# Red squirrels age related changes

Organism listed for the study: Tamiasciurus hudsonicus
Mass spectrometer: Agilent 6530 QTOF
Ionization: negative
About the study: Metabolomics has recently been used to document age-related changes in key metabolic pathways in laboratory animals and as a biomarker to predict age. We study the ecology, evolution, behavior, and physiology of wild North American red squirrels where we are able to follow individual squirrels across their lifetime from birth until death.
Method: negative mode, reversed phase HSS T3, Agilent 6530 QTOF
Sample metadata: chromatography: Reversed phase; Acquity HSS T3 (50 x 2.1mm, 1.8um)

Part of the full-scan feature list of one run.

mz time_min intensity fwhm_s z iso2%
727.812 0.51 3.1e3 2 2 -
719.823 0.51 3.0e3 2 2 -
784.795 0.51 3.0e3 2 2 -
671.822 0.51 2.7e3 2 - -
938.730 0.51 2.6e3 2 - -
796.782 0.51 2.6e3 2 - -
909.762 0.51 2.6e3 2 - -
524.850 0.51 2.3e3 3 - -
613.832 0.51 2.2e3 2 - -
793.291 0.51 2.2e3 2 1 -
841.788 0.51 2.2e3 2 2 -
619.858 0.51 2.1e3 3 - -
915.258 0.51 2.0e3 2 1 -
858.271 0.51 1.9e3 2 - -
729.807 0.51 1.9e3 2 - -
671.321 0.51 1.9e3 2 - -
721.321 0.51 1.9e3 2 - -
663.334 0.51 1.8e3 2 - -
865.765 0.51 1.8e3 2 - -
679.311 0.51 1.6e3 2 - -
845.776 0.51 1.6e3 2 - -
614.833 0.51 1.4e3 2 - -
776.811 0.51 8.3e3 3 1 68
646.854 0.51 4.7e3 3 1 64
406.912 0.51 4.3e3 3 1 -
506.875 0.51 4.2e3 3 - -
620.851 0.51 3.8e3 4 - -
536.868 0.51 3.4e3 3 - -
892.782 0.51 3.3e3 2 1 -
504.881 0.51 3.3e3 3 - -
890.789 0.51 3.0e3 2 1 -
761.830 0.51 2.7e3 5 - -
760.835 0.51 2.6e3 5 - -
778.311 0.51 2.2e3 2 - -
907.270 0.51 2.1e3 2 1 -
763.822 0.51 2.0e3 4 - -
490.895 0.51 2.0e3 2 - -
900.279 0.51 2.0e3 2 - -
649.846 0.51 1.9e3 2 - -
777.312 0.51 1.9e3 2 - -
849.783 0.51 1.9e3 2 2 -
885.787 0.51 1.8e3 2 - -
963.758 0.51 1.7e3 2 - -
266.925 0.51 1.6e3 2 - -
772.306 0.51 1.4e3 2 - -
388.937 0.52 8.0e3 3 1 -
387.941 0.52 7.1e3 3 - -
276.956 0.52 3.6e3 3 - -
376.915 0.52 2.6e3 3 - -
862.783 0.52 1.9e3 3 - -
819.809 0.52 1.8e3 3 - -
755.828 0.52 1.6e3 2 - -
749.816 0.52 1.5e3 2 - -
616.841 0.53 1.1e4 2 - -
600.862 0.53 1.0e4 2 - -
602.864 0.53 4.3e3 3 - -
584.881 0.53 3.7e3 2 - -
454.926 0.53 3.6e3 2 - -
732.829 0.53 2.6e3 3 - -
686.834 0.53 2.2e3 2 - -
754.828 0.53 2.0e3 2 - -
340.946 0.54 1.0e4 2 - -
706.824 0.54 4.7e3 2 - -
820.805 0.54 3.2e3 4 - -
692.849 0.54 2.6e3 2 - -
753.816 0.54 1.7e3 4 - -
712.836 0.55 7.3e3 2 - -
916.804 0.55 3.7e3 2 - -
630.876 0.55 3.1e3 2 - -
984.789 0.55 3.1e3 2 - -
896.810 0.55 2.2e3 2 - -
400.909 0.56 1.1e4 2 - -
332.922 0.56 9.3e3 2 - -
702.876 0.56 8.7e3 2 - -
264.933 0.56 6.9e3 2 - -
666.844 0.56 5.7e3 2 - -
598.854 0.56 5.6e3 3 - -
734.830 0.56 5.1e3 3 - -
802.821 0.56 4.1e3 2 - -
814.795 0.56 3.9e3 3 - -
871.813 0.56 1.7e3 2 - -
905.807 0.56 1.4e3 2 - -
578.867 0.56 6.1e3 2 - -
866.804 0.56 5.6e3 3 - -
746.804 0.56 5.0e3 5 - -
882.782 0.56 4.3e3 4 - -
708.834 0.56 3.5e3 2 - -
128.959 0.56 3.4e3 3 - -
170.943 0.57 9.9e3 2 - -
240.928 0.57 9.5e3 2 - -
298.887 0.57 9.1e3 2 - -
442.893 0.57 7.5e3 2 - -
172.940 0.57 4.4e3 2 - -
352.911 0.57 3.2e3 3 - -
419.000 0.57 2.6e3 2 - -
614.868 0.57 1.8e3 3 - -
286.861 0.58 1.1e4 3 - -
288.859 0.58 1.0e4 3 - -
393.006 0.58 9.0e3 3 - -
145.098 0.58 6.0e3 2 - -
472.947 0.58 5.5e3 3 - -
199.069 0.58 4.9e3 3 - -
530.904 0.58 4.8e3 3 - -
532.902 0.58 4.1e3 3 - -
450.964 0.58 3.9e3 3 - -
474.944 0.58 3.7e3 3 - -
395.003 0.58 3.2e3 3 - -
131.082 0.58 2.6e3 2 - -
162.912 0.58 2.5e3 3 - -
488.917 0.58 2.2e3 3 - -
466.938 0.58 2.2e3 3 - -
648.818 0.58 2.0e3 3 - -
329.037 0.58 1.9e3 3 - -
328.759 0.60 1.6e3 2 - -
131.037 0.61 3.1e3 2 - -
722.743 0.61 2.6e3 5 - -
840.658 0.62 3.0e3 3 - -
842.652 0.62 2.5e3 4 - -
854.636 0.62 1.7e3 2 - -
836.661 0.62 1.5e3 4 - -
796.669 0.62 1.4e3 3 - -
154.842 0.63 5.4e3 3 - -
272.754 0.63 4.6e3 3 - -
282.736 0.63 3.9e3 3 - -
706.758 0.63 2.8e3 4 - -
822.691 0.63 2.4e3 4 - -
810.386 0.63 2.4e3 2 - -
838.666 0.63 2.3e3 5 - -
812.385 0.63 2.3e3 2 - -
780.705 0.63 2.3e3 4 - -
782.704 0.63 2.2e3 4 - -
650.799 0.63 2.1e3 3 - -
764.727 0.63 2.1e3 4 - -
766.724 0.63 2.0e3 4 - -
724.742 0.63 1.9e3 5 - -
242.013 0.64 9.5e3 3 - -
208.803 0.64 9.2e3 3 - -
164.999 0.64 8.9e3 3 - -
326.718 0.64 8.7e3 3 - -
328.718 0.64 8.2e3 3 - -
174.047 0.64 7.6e3 3 - -
195.008 0.64 6.6e3 3 - -
260.938 0.64 6.5e3 3 - -
284.733 0.64 6.5e3 3 - -
258.940 0.64 5.8e3 3 - -
384.679 0.64 5.6e3 3 - -
212.798 0.64 5.4e3 3 - -
444.638 0.64 5.3e3 3 - -
196.031 0.64 5.0e3 3 - -
442.639 0.64 4.5e3 3 - -
324.721 0.64 4.4e3 3 - -
108.864 0.64 4.3e3 3 - -
110.860 0.64 3.8e3 3 - -
342.694 0.64 3.7e3 3 - -
402.652 0.64 2.9e3 3 - -
168.815 0.64 2.9e3 3 - -
226.774 0.64 2.8e3 3 - -
166.819 0.64 2.7e3 3 - -
225.943 0.64 2.5e3 3 - -
382.682 0.64 2.4e3 3 - -
218.123 0.64 2.2e3 3 - -
808.389 0.64 2.0e3 2 - -
467.908 0.64 1.9e3 3 - -
852.957 0.65 1.7e3 3 - -
955.971 0.66 9.7e3 8 1 39
472.912 0.66 6.0e3 3 - -
474.910 0.66 3.9e3 3 - -
212.841 0.66 3.4e3 6 - -
468.900 0.66 2.9e3 3 - -
794.996 0.66 2.5e3 3 - -
810.970 0.66 2.0e3 3 - -
715.061 0.67 5.5e3 4 - -
731.035 0.67 2.9e3 3 - -
693.082 0.68 1.0e4 4 - -
665.090 0.68 8.8e3 4 - -
985.174 0.68 7.7e3 3 1 -
687.072 0.68 6.4e3 4 - -
979.164 0.68 5.6e3 5 1 34
839.128 0.68 5.3e3 2 - -
818.151 0.68 3.4e3 2 - -
526.059 0.68 2.4e3 4 - -
659.071 0.68 2.1e3 3 - -
629.133 0.69 4.2e3 14 - -
811.136 0.69 3.0e3 3 - -
773.180 0.69 2.4e3 8 1 -
601.047 0.69 2.1e3 2 - -
579.066 0.69 2.1e3 3 - -
995.130 0.70 1.6e3 8 - -
763.061 0.71 5.6e3 2 - -
695.096 0.71 5.0e3 3 - -
175.009 0.71 4.6e3 3 - -
879.098 0.71 4.3e3 3 - -
442.973 0.71 3.6e3 2 - -
641.012 0.71 9.7e3 2 1 -
857.116 0.71 9.4e3 3 1 17
757.050 0.71 6.7e3 3 1 -
635.001 0.71 6.6e3 2 - -
955.091 0.71 6.3e3 2 - -
835.131 0.71 4.9e3 4 1 20
735.066 0.71 4.1e3 3 - -
977.075 0.71 3.4e3 2 - -
855.026 0.71 2.8e3 2 - -
557.995 0.71 2.6e3 5 - -
545.040 0.71 1.5e3 2 - -
86.996 0.72 7.4e3 3 - -
147.016 0.72 3.7e3 2 - -
982.992 0.72 2.1e3 29 - -
613.013 0.72 2.0e3 3 - -
603.063 0.72 1.6e3 5 - -
622.122 0.73 4.2e3 3 - -
85.017 0.73 3.4e3 3 - -
422.989 0.73 1.9e3 4 - -
412.026 0.74 1.8e3 3 - -
952.169 0.75 1.5e3 9 - -
972.136 0.76 5.5e3 10 1 -
552.109 0.76 4.6e3 4 1 -
391.044 0.76 4.4e3 2 - -
310.965 0.76 4.1e3 3 - -
637.089 0.76 3.2e3 5 - -
583.169 0.76 1.7e3 4 - -
209.061 0.76 1.6e3 5 - -
413.030 0.76 1.5e3 14 - -
248.973 0.76 7.0e3 4 - -
460.112 0.76 3.8e3 16 - -
250.971 0.76 2.5e3 2 - -
352.996 0.76 1.9e3 5 - -
983.118 0.76 1.4e3 6 - -
703.126 0.77 2.8e3 9 - -
913.207 0.77 2.6e3 8 1 -
96.962 0.77 2.1e3 2 - -
646.088 0.77 1.7e3 9 - -
981.142 0.77 1.6e3 6 1 -
951.162 0.78 3.4e3 9 - -
606.368 0.78 2.7e3 7 - -
960.171 0.78 1.9e3 8 - -
669.042 0.78 1.8e3 5 1 -
950.155 0.79 3.4e3 9 - -
645.093 0.79 3.1e3 10 - -
669.049 0.79 2.0e3 8 1 -
417.079 0.79 1.9e3 5 1 -
387.012 0.80 1.6e3 9 - -
247.091 0.80 1.4e3 7 - -
644.104 0.81 2.9e3 6 - -
487.079 0.81 5.2e3 6 1 8
628.139 0.82 1.0e4 10 - -
315.046 0.82 8.6e3 8 - -
217.026 0.82 6.1e3 7 - -
133.014 0.83 4.2e3 4 - -
557.023 0.83 1.9e3 4 - -
187.039 0.84 9.5e3 4 1 -
96.967 0.84 7.8e3 13 - -
658.064 0.84 7.1e3 14 1 14
344.997 0.84 6.6e3 14 - -
186.999 0.84 6.0e3 5 - -
202.039 0.84 2.3e3 4 - -
353.001 0.84 1.5e3 3 - -
329.037 0.85 8.1e3 10 1 -
164.010 0.86 6.9e3 5 - -
218.066 0.86 6.2e3 4 - -
308.096 0.86 5.2e3 6 - -
412.036 0.86 2.5e3 13 - -
665.091 0.86 4.0e3 8 1 -
486.071 0.86 2.8e3 3 - -
985.169 0.86 2.5e3 7 1 25
187.993 0.86 2.4e3 4 - -
226.012 0.86 2.3e3 3 - -
146.046 0.86 1.9e3 4 - -
464.086 0.86 1.9e3 4 - -
164.012 0.87 9.9e3 5 - -
185.993 0.87 8.0e3 4 - -
257.077 0.87 7.1e3 3 1 -
342.033 0.87 3.9e3 3 - -
166.010 0.87 3.0e3 4 - -
247.990 0.87 2.8e3 5 - -
318.045 0.87 2.2e3 4 - -
693.079 0.87 2.0e3 11 1 -
769.070 0.87 1.8e3 4 - -
298.007 0.87 1.5e3 5 - -
217.029 0.88 5.5e3 4 - -
671.101 0.88 4.8e3 14 1 18
687.074 0.88 2.1e3 8 - -
131.035 0.88 1.9e3 3 - -
371.020 0.89 2.0e3 11 - -
680.049 0.89 1.8e3 8 1 -
320.061 0.89 1.7e3 5 - -
135.029 0.89 1.6e3 13 - -
433.017 0.90 5.8e3 8 1 -
116.071 0.90 5.0e3 4 - -
351.022 0.90 4.1e3 8 - -
393.006 0.90 3.9e3 7 1 33
454.999 0.90 2.2e3 9 - -
112.038 0.90 1.9e3 5 - -
456.006 0.90 1.4e3 11 - -
175.021 0.91 3.3e3 6 - -
190.024 0.91 1.6e3 3 - -
401.954 0.91 1.5e3 6 - -
180.065 0.91 7.2e3 7 1 -
101.024 0.91 3.2e3 6 - -
225.060 0.91 3.2e3 8 - -
148.043 0.91 3.1e3 9 - -
216.039 0.91 2.1e3 8 - -
161.046 0.91 1.8e3 9 - -
157.011 0.93 6.5e3 6 - -
503.074 0.93 6.2e3 8 1 -
116.035 0.93 4.0e3 5 - -
243.061 0.94 6.6e3 4 - -
258.998 0.94 2.8e3 11 - -
525.054 0.94 2.6e3 6 1 -
817.145 0.94 1.8e3 10 1 -
519.046 0.94 1.6e3 8 - -
224.979 0.95 8.6e3 6 - -
119.035 0.95 6.0e3 12 - -
208.975 0.95 4.1e3 11 - -
549.055 0.95 3.3e3 15 1 -
826.454 0.95 1.8e3 3 1 -
862.430 0.95 1.5e3 2 - -
248.978 0.96 8.0e3 8 1 32
189.040 0.96 7.4e3 3 - -
148.979 0.96 4.6e3 12 - -
205.034 0.96 2.3e3 5 - -
534.005 0.96 1.6e3 7 1 -
115.004 0.96 4.4e3 3 - -
160.060 0.96 3.7e3 5 - -
226.977 0.96 3.3e3 6 - -
270.959 0.96 2.7e3 9 - -
202.041 0.96 2.2e3 5 - -
497.065 0.96 2.1e3 10 1 -
333.090 0.96 1.4e3 5 - -
286.970 0.97 5.9e3 7 - -
414.990 0.97 1.8e3 6 - -
373.011 0.97 1.6e3 10 - -
185.055 0.97 1.5e3 5 - -
418.988 0.97 1.5e3 6 - -
547.033 0.97 1.4e3 6 - -
403.011 0.98 6.4e3 5 - -
717.082 0.98 2.6e3 6 1 -
601.043 0.98 2.5e3 10 - -
325.017 0.98 2.3e3 5 - -
126.998 0.99 5.1e3 5 - -
133.050 0.99 3.4e3 4 - -
448.992 0.99 3.1e3 7 1 -
931.092 0.99 1.5e3 7 1 -
695.101 1.00 6.6e3 7 1 11
571.038 1.00 5.6e3 5 1 11
397.002 1.00 5.4e3 5 1 -
663.001 1.00 2.3e3 10 1 -
579.062 1.00 2.1e3 10 - -
617.019 1.01 2.5e3 6 - -
611.009 1.01 2.4e3 6 1 -
124.014 1.01 1.8e3 6 - -
565.027 1.01 2.1e3 7 - -
623.026 1.02 4.6e3 4 1 -
500.979 1.02 3.9e3 6 - -
266.984 1.02 2.2e3 5 - -
673.116 1.02 1.4e3 9 - -
589.022 1.02 1.4e3 5 - -
669.009 1.03 2.2e3 5 - -
479.003 1.03 1.9e3 6 - -
221.065 1.04 2.0e3 9 - -
193.145 1.04 1.9e3 5 - -
130.997 1.04 1.5e3 7 - -
87.007 1.05 2.9e3 4 - -
391.035 1.05 2.2e3 4 - -
290.984 1.05 1.5e3 7 - -
613.019 1.06 6.3e3 5 1 13
849.018 1.06 2.4e3 5 1 -
772.012 1.06 1.6e3 7 - -
635.009 1.06 9.4e3 5 1 13
435.957 1.06 4.8e3 5 1 10
558.003 1.06 3.9e3 11 - -
877.011 1.06 2.1e3 5 1 -
754.960 1.06 1.5e3 4 - -
524.978 1.07 1.0e4 5 1 -
855.028 1.07 5.3e3 4 1 15
738.990 1.07 3.1e3 4 1 -
871.001 1.07 3.0e3 5 - -
833.047 1.07 2.5e3 4 1 -
719.100 1.07 2.3e3 5 1 -
760.975 1.07 2.3e3 7 - -
540.953 1.07 1.9e3 6 - -
221.063 1.07 1.7e3 6 - -
955.092 1.07 1.6e3 4 - -
741.082 1.08 4.3e3 9 1 -
656.991 1.08 3.9e3 7 - -
289.988 1.08 2.2e3 6 - -
326.943 1.08 1.5e3 11 - -
442.982 1.09 3.9e3 10 - -
757.054 1.09 1.5e3 10 - -
331.027 1.10 8.4e3 4 1 -
73.029 1.10 2.9e3 5 - -
387.017 1.10 2.8e3 11 - -
546.962 1.10 2.2e3 11 - -
259.006 1.11 5.8e3 8 - -
448.991 1.11 4.3e3 5 1 9
213.000 1.11 4.1e3 6 - -
353.010 1.11 1.9e3 4 - -
280.990 1.11 2.2e3 2 - -
118.022 1.11 2.1e3 5 - -
549.056 1.11 1.8e3 5 - -
270.960 1.12 5.0e3 7 1 46
